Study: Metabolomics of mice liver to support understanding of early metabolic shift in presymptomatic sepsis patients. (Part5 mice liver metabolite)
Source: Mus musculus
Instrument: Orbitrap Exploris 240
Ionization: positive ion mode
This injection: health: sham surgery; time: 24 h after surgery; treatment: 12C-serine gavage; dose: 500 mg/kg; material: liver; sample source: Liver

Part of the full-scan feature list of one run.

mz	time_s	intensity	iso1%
132.958	12	1.7e6	-
150.969	13	1.0e6	2
191.972	14	3.3e5	-
119.959	14	2.0e5	-
104.963	14	3.4e5	-
96.982	14	2.1e5	-
88.968	14	1.6e5	-
79.956	15	4.4e5	-
264.873	15	3.2e5	-
263.889	15	2.4e5	-
81.954	15	2.2e5	-
173.029	16	2.2e5	-
159.013	19	7.4e5	-
431.819	24	4.2e5	-
400.800	25	1.8e5	-
118.086	26	8.1e5	-
118.086	37	8.0e5	-
462.825	38	2.6e5	-
118.966	43	1.6e5	-
118.086	45	7.4e5	-
118.086	51	7.2e5	-
89.964	51	7.1e5	3
135.969	51	4.0e5	-
176.972	53	2.0e5	-
73.969	54	3.4e5	-
117.959	54	1.7e6	2
305.148	54	7.5e5	13
265.145	54	6.4e5	10
293.119	54	5.8e5	8
303.148	54	5.4e5	13
204.220	54	3.6e5	13
112.112	55	3.0e5	-
297.115	55	1.5e5	-
172.992	56	1.7e5	-
72.081	57	8.9e5	5
208.087	57	2.8e5	-
147.163	57	1.6e5	-
248.090	58	2.9e5	7
84.960	61	1.7e6	-
119.019	61	1.5e6	12
86.993	61	7.4e5	12
105.003	61	6.1e5	14
132.998	61	5.4e5	11
218.984	61	4.0e5	-
130.965	61	3.7e5	-
216.951	61	3.6e5	-
148.977	61	3.0e5	-
232.923	61	2.5e5	17
102.970	61	2.5e5	-
234.961	61	2.2e5	-
248.900	61	2.1e5	-
114.988	61	1.9e5	-
116.986	61	1.7e5	-
249.949	61	1.7e5	17
151.009	61	1.7e5	-
137.029	61	1.5e5	-
147.014	61	1.5e5	-
115.087	63	1.2e6	-
70.065	63	6.2e5	-
247.037	63	1.8e5	-
169.095	64	1.4e6	-
298.187	64	1.3e6	15
171.053	64	8.3e5	-
191.077	64	7.3e5	-
193.035	64	6.8e5	-
84.081	64	3.6e5	-
174.896	65	1.2e6	-
185.069	65	8.2e5	-
209.009	65	8.2e5	-
84.911	65	3.9e5	-
90.977	65	3.1e5	-
156.042	65	2.8e5	-
268.855	65	2.6e5	-
336.842	65	2.3e5	-
120.966	65	2.0e5	-
283.019	65	2.0e5	-
298.993	66	3.5e5	-
112.896	66	9.7e5	-
177.123	66	1.8e5	-
204.134	66	1.8e5	-
234.145	66	1.8e5	-
88.039	66	1.5e5	-
76.039	67	1.5e6	-
213.098	67	1.5e6	-
161.128	67	7.0e5	-
303.214	67	6.0e5	-
270.120	67	5.3e5	-
201.934	67	4.0e5	-
261.156	67	3.6e5	-
173.021	67	3.3e5	-
243.026	67	3.0e5	-
98.984	67	2.8e5	-
198.097	67	2.5e5	-
261.037	67	1.6e5	-
309.166	67	1.6e5	-
133.061	68	1.4e6	-
170.092	68	1.3e6	-
163.978	68	8.1e5	-
148.004	68	6.0e5	-
157.074	68	5.0e5	-
